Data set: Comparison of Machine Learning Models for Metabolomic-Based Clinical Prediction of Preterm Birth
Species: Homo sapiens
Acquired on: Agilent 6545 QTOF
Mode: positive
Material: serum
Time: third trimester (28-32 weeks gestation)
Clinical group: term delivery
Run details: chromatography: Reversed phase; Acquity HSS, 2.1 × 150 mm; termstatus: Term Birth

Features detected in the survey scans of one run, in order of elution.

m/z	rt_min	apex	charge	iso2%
764.436	4.41	9.1e2	-	-
253.104	4.41	7.8e2	-	-
161.058	4.41	4.9e2	-	-
594.326	4.41	2.6e2	-	-
506.277	4.41	8.3e2	-	-
107.966	4.41	3.1e2	-	-
666.381	4.42	4.2e2	-	-
427.754	4.42	4.2e2	-	-
475.792	4.42	4.0e2	-	-
380.253	4.42	3.3e2	-	-
142.976	4.42	2.7e2	-	-
109.100	4.43	4.0e2	-	-
497.774	4.43	8.4e2	-	-
231.089	4.43	4.0e2	-	-
69.070	4.43	3.7e2	-	-
63.003	4.43	3.1e2	-	-
223.094	4.44	1.0e3	-	-
475.290	4.44	8.5e2	-	-
192.100	4.44	6.0e2	-	-
990.567	4.44	5.1e2	-	-
303.166	4.44	5.0e2	-	-
663.382	4.44	4.5e2	-	-
225.073	4.44	4.3e2	-	-
420.733	4.44	3.3e2	-	-
169.120	4.44	5.5e2	-	-
471.223	4.44	4.2e2	-	-
283.114	4.44	3.9e2	-	-
749.381	4.45	1.5e3	1	-
615.846	4.45	4.1e2	-	-
516.760	4.45	3.2e2	-	-
505.273	4.46	4.3e2	-	-
747.419	4.46	3.8e2	-	-
347.159	4.46	3.2e2	-	-
989.565	4.46	9.6e2	-	-
269.135	4.46	2.9e2	-	-
257.099	4.47	9.9e2	-	-
486.280	4.47	5.9e2	-	-
77.998	4.47	2.8e2	-	-
476.302	4.47	5.9e2	-	-
285.130	4.47	4.6e2	-	-
219.062	4.47	4.0e2	-	-
874.502	4.48	1.6e3	1	21
193.084	4.48	9.0e2	-	-
494.274	4.48	4.1e2	-	-
514.306	4.48	8.2e2	-	-
407.224	4.48	6.5e2	-	-
267.120	4.48	6.1e2	-	-
286.200	4.48	4.0e2	-	-
217.106	4.48	3.8e2	-	-
433.279	4.48	2.9e2	-	-
562.313	4.49	6.8e2	-	-
483.287	4.49	4.9e2	2	-
126.091	4.49	4.6e2	-	-
258.131	4.49	7.1e2	-	-
240.180	4.49	6.2e2	-	-
583.824	4.49	5.2e2	-	-
486.782	4.49	3.4e2	-	-
927.527	4.50	3.4e2	-	-
552.806	4.51	1.4e3	2	-
341.216	4.51	6.5e2	-	-
185.128	4.51	6.1e2	-	-
344.194	4.51	5.4e2	-	-
892.511	4.51	5.2e2	-	-
849.488	4.51	3.7e2	-	-
694.379	4.51	3.2e2	-	-
175.074	4.51	6.2e2	-	-
120.081	4.51	4.9e2	-	-
511.287	4.52	6.9e2	1	-
531.326	4.52	5.1e2	-	-
258.242	4.52	4.7e2	-	-
542.315	4.52	4.1e2	-	-
142.976	4.52	3.3e2	-	-
89.940	4.53	3.6e2	-	-
857.486	4.53	3.5e2	-	-
101.059	4.53	3.1e2	-	-
530.824	4.53	6.7e2	-	-
541.815	4.53	5.2e2	-	-
207.099	4.53	3.9e2	-	-
638.351	4.53	2.8e2	-	-
561.811	4.54	8.3e2	-	-
848.487	4.54	6.9e2	-	-
89.008	4.54	6.0e2	-	-
549.808	4.54	4.6e2	-	-
731.407	4.54	4.4e2	-	-
329.156	4.54	3.4e2	-	-
858.486	4.54	3.2e2	-	-
192.100	4.54	1.1e3	-	-
617.847	4.54	6.5e2	-	-
63.004	4.54	3.5e2	-	-
639.358	4.55	6.0e2	-	-
170.118	4.55	4.3e2	-	-
111.968	4.55	3.4e2	-	-
253.140	4.55	2.8e2	-	-
568.818	4.55	3.6e2	-	-
561.307	4.55	2.9e2	-	-
236.097	4.55	2.7e2	-	-
248.125	4.56	1.1e3	-	-
985.570	4.56	9.5e2	-	-
668.363	4.56	2.7e2	-	-
210.110	4.57	1.3e3	-	-
294.691	4.57	7.8e2	2	-
269.099	4.57	6.4e2	-	-
229.106	4.57	6.2e2	-	-
504.279	4.57	4.2e2	-	-
819.959	4.57	2.7e2	-	-
213.073	4.57	3.6e2	-	-
960.555	4.57	2.6e2	-	-
224.128	4.58	8.1e2	-	-
313.664	4.58	6.7e2	-	-
560.808	4.58	4.4e2	-	-
420.733	4.58	3.5e2	-	-
586.358	4.58	6.0e2	2	-
387.208	4.58	3.6e2	-	-
89.940	4.58	2.6e2	-	-
211.094	4.59	1.4e3	-	-
608.842	4.59	1.1e3	2	-
567.328	4.59	8.0e2	-	-
597.348	4.59	6.5e2	2	-
91.006	4.59	4.3e2	-	-
295.114	4.59	2.9e2	-	-
358.209	4.59	1.0e3	-	-
196.096	4.59	4.5e2	-	-
986.571	4.60	6.0e2	-	-
217.143	4.60	5.1e2	-	-
616.342	4.60	4.2e2	2	-
520.330	4.60	3.3e2	-	-
207.099	4.60	2.8e2	-	-
347.166	4.60	7.2e2	-	-
129.090	4.60	3.0e2	-	-
943.989	4.60	2.6e2	-	-
212.071	4.61	6.8e2	-	-
199.131	4.61	5.6e2	-	-
481.276	4.61	5.1e2	-	-
63.003	4.61	4.6e2	-	-
774.448	4.61	3.5e2	-	-
605.341	4.61	3.4e2	-	-
402.235	4.62	1.2e3	-	-
617.345	4.62	8.7e2	1	-
777.447	4.62	3.8e2	-	-
209.078	4.62	7.8e2	-	-
273.130	4.62	3.7e2	-	-
673.381	4.63	6.6e2	2	-
117.549	4.63	4.4e2	-	-
211.143	4.63	7.8e2	-	-
642.392	4.63	4.5e2	-	-
150.089	4.63	3.5e2	-	-
805.447	4.63	3.3e2	-	-
476.768	4.63	3.2e2	-	-
663.874	4.64	1.4e3	2	-
694.893	4.64	4.6e2	2	-
309.129	4.64	2.8e2	-	-
475.323	4.64	5.2e2	-	-
842.476	4.64	3.7e2	-	-
451.249	4.64	3.6e2	-	-
128.106	4.64	3.4e2	-	-
893.514	4.64	2.7e2	-	-
225.073	4.65	7.1e2	-	-
559.814	4.65	4.7e2	-	-
641.891	4.65	4.6e2	-	-
661.374	4.65	3.1e2	-	-
234.123	4.65	3.1e2	-	-
527.316	4.65	3.1e2	-	-
672.879	4.65	9.1e2	-	-
111.968	4.65	2.7e2	-	-
531.801	4.66	7.1e2	-	-
221.078	4.66	3.8e2	-	-
205.083	4.66	2.9e2	-	-
930.547	4.67	1.2e3	1	-
469.277	4.67	6.0e2	-	-
192.101	4.67	3.2e2	-	-
243.113	4.67	2.7e2	-	-
664.878	4.67	5.8e2	-	-
615.347	4.67	5.0e2	-	-
385.242	4.67	4.5e2	-	-
378.217	4.67	4.3e2	-	-
679.388	4.67	3.4e2	-	-
689.397	4.67	3.1e2	-	-
750.426	4.68	5.7e2	2	-
476.267	4.68	5.3e2	-	-
671.876	4.68	4.4e2	2	-
652.883	4.68	4.1e2	2	-
660.874	4.68	2.9e2	-	-
969.553	4.68	2.9e2	-	-
183.063	4.68	8.5e2	-	-
91.504	4.68	5.8e2	-	-
987.570	4.68	3.1e2	-	-
720.411	4.69	7.2e2	-	-
622.355	4.69	5.5e2	-	-
205.044	4.69	3.8e2	-	-
774.449	4.69	3.3e2	-	-
400.219	4.69	3.2e2	-	-
286.237	4.69	1.5e3	-	-
728.413	4.69	1.1e3	1	-
265.104	4.69	5.5e2	-	-
273.130	4.69	4.5e2	-	-
131.001	4.69	3.6e2	-	-
716.408	4.69	3.3e2	-	-
959.556	4.70	5.1e2	1	-
532.302	4.70	4.5e2	-	-
594.353	4.70	3.9e2	-	-
626.373	4.70	2.7e2	-	-
406.260	4.70	2.7e2	-	-
163.550	4.70	1.2e3	-	-
217.143	4.70	1.1e3	-	-
350.225	4.70	9.3e2	2	-
783.947	4.70	8.9e2	-	-
261.156	4.70	8.2e2	-	-
427.741	4.70	5.5e2	-	-
782.945	4.70	5.0e2	-	-
143.035	4.70	4.4e2	-	-
679.885	4.70	4.1e2	2	-
735.921	4.70	3.3e2	-	-
623.353	4.70	3.3e2	-	-
749.420	4.70	3.1e2	-	-
267.120	4.71	1.2e3	-	-
283.151	4.71	8.3e2	-	-
699.441	4.71	6.9e2	-	-
369.198	4.71	4.3e2	-	-
671.382	4.71	4.2e2	-	-
615.849	4.71	3.6e2	-	-
916.516	4.71	2.8e2	-	-
283.007	4.71	2.6e2	-	-
728.915	4.72	7.5e2	-	-
189.050	4.72	5.9e2	-	-
806.460	4.72	5.5e2	-	-
697.424	4.72	4.5e2	2	-
291.080	4.72	3.9e2	-	-
719.409	4.72	1.6e3	2	-
625.374	4.72	1.1e3	-	-
727.410	4.72	5.5e2	2	-
471.736	4.72	5.4e2	-	-
112.533	4.72	4.2e2	-	-
211.058	4.72	3.5e2	-	-
953.542	4.72	3.0e2	-	-
137.054	4.72	2.8e2	-	-
784.448	4.73	8.5e2	2	-
587.336	4.73	6.7e2	2	-
283.114	4.73	5.4e2	-	-
238.180	4.73	8.7e2	-	-
335.135	4.73	8.4e2	-	-
670.881	4.73	4.8e2	-	-
734.422	4.73	4.1e2	-	-
888.516	4.73	3.1e2	-	-
774.942	4.74	1.1e3	2	-
726.415	4.74	5.9e2	-	-
805.961	4.74	4.9e2	-	-
708.917	4.74	3.8e2	-	-
219.098	4.74	3.5e2	-	-
103.054	4.74	3.1e2	-	-
414.235	4.75	7.0e2	-	-
452.736	4.75	5.6e2	-	-
156.138	4.75	4.7e2	-	-
790.456	4.75	3.7e2	-	-
424.732	4.75	3.2e2	-	-
763.949	4.75	2.7e2	-	-
642.870	4.75	6.4e2	2	-
789.463	4.75	6.2e2	-	-
279.096	4.75	5.8e2	-	-
861.996	4.75	4.5e2	-	-
733.423	4.75	4.4e2	-	-
753.457	4.75	2.9e2	-	-
592.345	4.76	7.0e2	1	-
481.276	4.76	3.8e2	-	-
253.140	4.76	3.5e2	-	-
168.138	4.76	8.1e2	-	-
329.156	4.76	4.2e2	-	-
289.160	4.76	3.6e2	-	-
597.765	4.76	3.0e2	-	-
251.125	4.77	7.8e2	-	-
405.759	4.77	7.7e2	2	-
726.917	4.77	5.1e2	-	-
416.750	4.77	4.2e2	-	-
363.478	4.77	3.9e2	-	-
525.739	4.78	4.4e2	-	-
776.450	4.78	3.8e2	-	-
737.439	4.78	3.7e2	-	-
752.958	4.78	2.8e2	-	-
830.476	4.78	1.3e3	2	-
861.494	4.79	5.2e2	-	-
218.115	4.79	4.7e2	-	-
640.367	4.79	3.4e2	-	-
126.091	4.79	1.4e3	-	-
251.175	4.79	8.0e2	-	-
469.276	4.79	6.3e2	-	-
840.484	4.79	4.8e2	-	-
209.114	4.79	4.6e2	-	-
783.445	4.79	4.4e2	-	-
182.984	4.79	3.0e2	-	-
112.966	4.79	2.6e2	-	-
736.441	4.80	1.2e3	-	-
391.192	4.80	5.4e2	-	-
698.905	4.80	4.8e2	2	-
837.985	4.80	4.8e2	-	-
239.088	4.80	4.6e2	-	-
917.528	4.80	4.5e2	-	-
261.156	4.80	4.4e2	-	-
790.953	4.80	4.1e2	-	-
131.001	4.80	2.9e2	-	-
781.950	4.80	4.7e2	2	-
838.977	4.80	4.4e2	-	-
655.279	4.80	3.9e2	-	-
810.506	4.80	3.0e2	-	-
139.075	4.81	1.2e3	-	-
211.143	4.81	6.3e2	-	-
428.242	4.81	4.6e2	-	-
666.270	4.81	3.8e2	-	-
120.044	4.81	3.3e2	-	-
888.515	4.81	3.0e2	-	-
581.348	4.81	2.8e2	-	-
941.544	4.81	8.5e2	-	-
887.014	4.81	6.1e2	-	-
249.109	4.81	4.9e2	-	-
209.078	4.81	4.7e2	-	-
514.306	4.81	3.6e2	-	-
227.126	4.81	2.6e2	-	-
165.088	4.82	1.4e3	-	-
839.481	4.82	9.9e2	2	-
895.014	4.82	9.8e2	1	-
638.382	4.82	3.9e2	-	-
864.407	4.82	3.7e2	-	-
576.351	4.82	3.2e2	-	-
272.185	4.83	1.5e3	-	-
580.345	4.83	7.6e2	-	-
838.480	4.83	5.2e2	-	-
80.993	4.83	4.3e2	-	-
917.027	4.83	3.7e2	-	-
946.563	4.83	3.2e2	-	-
918.529	4.83	3.0e2	-	-
950.548	4.83	9.2e2	2	-
886.010	4.83	8.7e2	2	-
318.163	4.84	8.0e2	-	-
613.339	4.84	7.9e2	-	-
475.324	4.84	7.8e2	-	-
191.068	4.84	7.4e2	-	-
698.404	4.84	6.1e2	-	-
215.125	4.84	4.6e2	-	-
894.014	4.84	4.4e2	2	-
874.502	4.84	3.4e2	-	-
421.239	4.84	1.5e3	-	-
594.344	4.84	1.4e3	1	-
895.516	4.84	7.8e2	1	-
180.045	4.84	5.2e2	-	-
973.566	4.84	4.8e2	-	-
791.456	4.84	4.6e2	-	-
172.132	4.84	4.3e2	-	-
769.444	4.84	3.4e2	-	-
956.555	4.84	3.3e2	-	-
957.572	4.85	1.6e3	1	-
788.466	4.85	1.1e3	-	-
538.809	4.85	1.1e3	1	-
942.045	4.85	8.3e2	2	-
472.283	4.85	5.1e2	-	-
837.483	4.85	4.8e2	-	-
224.126	4.85	4.3e2	-	-
151.075	4.85	3.8e2	-	-
749.444	4.85	3.6e2	-	-
918.031	4.85	2.8e2	-	-
516.827	4.85	6.5e2	2	-
951.552	4.85	5.1e2	-	-
297.180	4.85	4.6e2	-	-
943.989	4.85	4.6e2	-	-
201.112	4.85	4.5e2	-	-
455.261	4.85	4.2e2	-	-
545.817	4.85	3.3e2	-	-
123.080	4.86	5.0e2	-	-
691.412	4.86	5.0e2	-	-
135.945	4.86	3.4e2	-	-
613.713	4.86	2.9e2	-	-
750.425	4.86	2.8e2	-	-
461.293	4.86	6.6e2	2	-
949.548	4.86	5.3e2	2	-
902.020	4.86	4.6e2	-	-
237.109	4.86	3.3e2	-	-
497.271	4.86	3.1e2	-	-
483.275	4.87	1.1e3	2	-
225.073	4.87	8.9e2	-	-
753.937	4.87	5.6e2	-	-
124.533	4.87	3.8e2	-	-
572.862	4.87	3.0e2	-	-
813.466	4.87	2.8e2	-	-
887.515	4.88	4.7e2	-	-
528.319	4.88	4.0e2	-	-
924.534	4.88	3.2e2	-	-
687.417	4.88	3.0e2	-	-
930.537	4.88	2.9e2	-	-
229.104	4.88	1.2e3	-	-
372.225	4.88	7.4e2	-	-
997.078	4.88	6.1e2	2	-
902.523	4.88	4.6e2	-	-
212.125	4.88	3.7e2	-	-
901.521	4.88	3.7e2	-	-
846.989	4.88	3.6e2	-	-
472.785	4.88	3.2e2	-	-
285.130	4.88	2.9e2	-	-
650.380	4.89	1.0e3	-	-
352.164	4.89	6.4e2	-	-
972.561	4.89	4.9e2	2	-
845.489	4.89	3.8e2	-	-
893.018	4.89	3.8e2	2	-
943.047	4.89	3.7e2	-	-
